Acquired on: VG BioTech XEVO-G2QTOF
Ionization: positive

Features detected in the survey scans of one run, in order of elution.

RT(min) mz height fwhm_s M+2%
4.97 153.127 2.0e2 9 -
4.98 425.268 4.0e2 3 -
4.98 405.269 3.2e2 5 -
4.98 459.317 2.7e2 3 -
4.98 792.339 2.6e2 5 83
4.98 607.287 2.6e2 2 -
4.98 860.459 2.4e2 2 -
4.98 378.656 2.0e2 4 -
4.98 792.316 1.9e2 4 -
4.98 424.298 1.8e2 4 -
4.98 807.416 1.7e2 4 -
4.99 437.270 3.9e2 2 -
4.99 125.094 3.4e2 2 -
4.99 420.181 3.3e2 3 -
4.99 187.059 3.3e2 4 -
4.99 459.300 2.2e2 5 -
4.99 795.366 2.0e2 3 -
4.99 346.252 1.4e2 4 -
4.99 291.211 1.3e2 3 -
4.99 549.234 1.3e2 3 -
5.00 205.072 3.0e2 3 -
5.00 554.243 2.3e2 3 -
5.00 130.045 1.4e2 5 -
5.00 552.226 1.4e2 3 -
5.00 454.263 1.3e2 3 -
5.00 553.254 4.2e2 3 -
5.00 567.233 3.1e2 3 -
5.00 608.283 2.7e2 2 -
5.01 123.079 1.9e2 5 -
5.01 145.050 1.4e2 4 -
5.02 606.260 3.4e2 2 -
5.02 409.271 2.4e2 3 -
5.02 453.265 2.3e2 4 -
5.02 881.395 2.0e2 2 -
5.02 533.217 1.3e2 3 -
5.02 154.990 1.6e2 5 -
5.03 551.220 4.0e2 2 -
5.03 606.284 2.6e2 1 -
5.03 241.188 1.4e2 2 -
5.03 143.040 1.8e2 3 -
